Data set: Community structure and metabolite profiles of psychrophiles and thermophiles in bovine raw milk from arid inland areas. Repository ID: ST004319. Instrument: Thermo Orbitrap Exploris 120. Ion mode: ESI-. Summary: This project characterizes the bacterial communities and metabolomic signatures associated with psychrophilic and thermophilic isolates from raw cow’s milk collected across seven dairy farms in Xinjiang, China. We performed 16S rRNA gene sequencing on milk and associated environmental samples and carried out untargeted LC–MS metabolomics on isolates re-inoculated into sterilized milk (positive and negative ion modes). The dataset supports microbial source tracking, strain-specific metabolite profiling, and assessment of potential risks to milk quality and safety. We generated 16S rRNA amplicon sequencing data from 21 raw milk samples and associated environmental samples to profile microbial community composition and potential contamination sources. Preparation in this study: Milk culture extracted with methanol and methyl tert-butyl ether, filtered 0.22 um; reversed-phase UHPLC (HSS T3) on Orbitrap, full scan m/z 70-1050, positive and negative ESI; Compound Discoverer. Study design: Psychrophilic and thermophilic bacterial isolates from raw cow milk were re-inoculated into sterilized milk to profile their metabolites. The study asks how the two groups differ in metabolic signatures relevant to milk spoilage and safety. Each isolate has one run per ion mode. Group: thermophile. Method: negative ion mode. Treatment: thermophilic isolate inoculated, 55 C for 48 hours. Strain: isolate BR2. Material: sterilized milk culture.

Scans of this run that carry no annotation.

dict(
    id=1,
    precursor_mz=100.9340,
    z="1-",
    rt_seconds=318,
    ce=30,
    m_z=[57.0349, 59.0140, 73.0298, 100.9340],
    i=[1, 1, 4, 100]
)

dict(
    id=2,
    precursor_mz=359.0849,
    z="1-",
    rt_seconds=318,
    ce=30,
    m_z=[163.8535, 226.9878, 269.0354, 289.8741],
    i=[10, 100, 69, 10]
)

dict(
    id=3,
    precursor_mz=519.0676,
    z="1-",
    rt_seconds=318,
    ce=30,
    m_z=[73.4247, 161.2888, 204.3347, 348.0120, 349.0145, 423.6274],
    i=[60, 69, 69, 90, 100, 67]
)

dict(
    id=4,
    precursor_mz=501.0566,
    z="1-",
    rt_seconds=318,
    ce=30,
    m_z=[116.9296, 231.0156, 266.1864, 439.0230, 463.7309, 472.0212],
    i=[75, 89, 41, 78, 42, 100]
)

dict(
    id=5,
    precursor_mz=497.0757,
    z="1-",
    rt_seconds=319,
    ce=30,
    m_z=[130.0970, 203.0185, 274.8839, 461.1011],
    i=[51, 48, 88, 100]
)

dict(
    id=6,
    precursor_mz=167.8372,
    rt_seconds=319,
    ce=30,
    m_z=[45.9497, 82.0283, 132.8685, 167.8374],
    i=[12, 12, 100, 24]
)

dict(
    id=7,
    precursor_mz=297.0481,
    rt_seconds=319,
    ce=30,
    m_z=[264.9861, 278.8203, 281.0164, 297.0491],
    i=[15, 21, 30, 100]
)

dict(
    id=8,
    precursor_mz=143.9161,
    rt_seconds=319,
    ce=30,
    m_z=[79.8775, 99.9262, 100.9340, 143.9164],
    i=[8, 100, 44, 28]
)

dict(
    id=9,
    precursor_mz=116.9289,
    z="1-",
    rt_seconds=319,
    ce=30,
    m_z=[73.0296, 99.9261, 116.9290],
    i=[1, 2, 100]
)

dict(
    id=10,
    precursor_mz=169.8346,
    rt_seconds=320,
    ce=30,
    m_z=[58.8990, 125.0253, 132.8683, 134.8658, 169.8348],
    i=[11, 64, 33, 100, 34]
)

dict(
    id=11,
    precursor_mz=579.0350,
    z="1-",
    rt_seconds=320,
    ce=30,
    m_z=[101.0343, 116.9288, 249.3076, 430.4339],
    i=[15, 100, 11, 12]
)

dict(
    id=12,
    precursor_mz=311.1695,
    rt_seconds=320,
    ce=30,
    m_z=[171.1033, 185.1213, 197.1184, 211.1359, 293.2139, 311.1709],
    i=[26, 8, 8, 9, 19, 100]
)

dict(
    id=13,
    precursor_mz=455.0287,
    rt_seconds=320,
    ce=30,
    m_z=[289.1509, 391.2352, 409.2473, 441.7682],
    i=[24, 100, 73, 26]
)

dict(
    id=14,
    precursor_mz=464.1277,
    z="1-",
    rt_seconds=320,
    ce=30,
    m_z=[61.9886, 203.8891, 264.8776, 419.0551],
    i=[100, 10, 12, 15]
)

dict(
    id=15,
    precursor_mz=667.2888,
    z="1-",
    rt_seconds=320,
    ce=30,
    m_z=[120.0989, 126.9300, 265.1489, 266.1505, 449.8481, 655.1265],
    i=[5, 4, 100, 4, 5, 5]
)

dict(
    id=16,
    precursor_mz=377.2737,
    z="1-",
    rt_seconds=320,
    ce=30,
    m_z=[116.9287, 265.1483, 358.8469],
    i=[100, 22, 20]
)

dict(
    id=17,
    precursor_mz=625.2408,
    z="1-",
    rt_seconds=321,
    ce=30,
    m_z=[73.9218, 101.0898, 265.1481, 511.8310],
    i=[9, 8, 100, 11]
)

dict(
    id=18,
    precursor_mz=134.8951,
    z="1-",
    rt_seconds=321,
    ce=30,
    m_z=[94.0520, 134.8952],
    i=[1, 100]
)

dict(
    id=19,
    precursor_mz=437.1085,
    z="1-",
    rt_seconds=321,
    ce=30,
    m_z=[94.0520, 116.9287, 117.0139, 269.0361],
    i=[22, 28, 21, 100]
)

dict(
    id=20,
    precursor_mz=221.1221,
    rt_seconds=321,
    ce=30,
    m_z=[49.9555, 76.7107, 91.3325, 115.4641, 146.5063],
    i=[79, 84, 100, 92, 81]
)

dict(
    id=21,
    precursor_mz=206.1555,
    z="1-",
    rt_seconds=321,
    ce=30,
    m_z=[86.4879, 111.4035, 206.1557],
    i=[4, 3, 100]
)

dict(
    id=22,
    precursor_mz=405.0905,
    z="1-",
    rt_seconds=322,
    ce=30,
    m_z=[116.9293, 226.9865, 269.0349, 309.7740, 389.8590],
    i=[37, 100, 81, 22, 23]
)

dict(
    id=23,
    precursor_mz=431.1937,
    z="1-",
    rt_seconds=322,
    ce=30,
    m_z=[116.9284, 162.9171, 178.9116, 217.8447, 396.3254, 413.1861, 431.1937],
    i=[8, 15, 26, 6, 7, 12, 100]
)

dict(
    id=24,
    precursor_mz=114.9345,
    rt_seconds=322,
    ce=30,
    m_z=[71.0139, 97.9314, 114.9345],
    i=[3, 4, 100]
)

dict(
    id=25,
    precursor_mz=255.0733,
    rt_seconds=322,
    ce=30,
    m_z=[84.9170, 88.0385, 98.0254, 114.9353, 130.1040, 211.2053, 232.0529],
    i=[75, 76, 100, 94, 74, 89, 83]
)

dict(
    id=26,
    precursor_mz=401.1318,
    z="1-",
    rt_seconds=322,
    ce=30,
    m_z=[100.8911, 251.0249, 261.1151, 269.0347, 270.0352, 324.2335],
    i=[3, 5, 3, 100, 10, 3]
)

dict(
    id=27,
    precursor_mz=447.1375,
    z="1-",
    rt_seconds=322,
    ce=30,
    m_z=[116.9289, 269.0347, 270.0353, 287.0467, 401.1313],
    i=[1, 100, 7, 4, 4]
)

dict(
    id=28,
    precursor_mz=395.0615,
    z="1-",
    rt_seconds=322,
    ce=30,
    m_z=[63.6951, 70.1904, 90.3151, 116.9289, 127.2949, 317.0784, 329.9282],
    i=[49, 50, 60, 100, 50, 56, 49]
)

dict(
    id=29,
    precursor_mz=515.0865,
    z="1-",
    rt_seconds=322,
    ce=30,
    m_z=[73.1439, 81.8545, 92.4038, 159.4980, 162.6227, 200.6311, 347.0125, 348.0139, 461.0986],
    i=[4, 4, 4, 4, 4, 4, 100, 8, 18]
)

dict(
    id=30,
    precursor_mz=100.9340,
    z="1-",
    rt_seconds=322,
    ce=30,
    m_z=[57.0347, 59.0141, 73.0298, 100.9340],
    i=[1, 1, 3, 100]
)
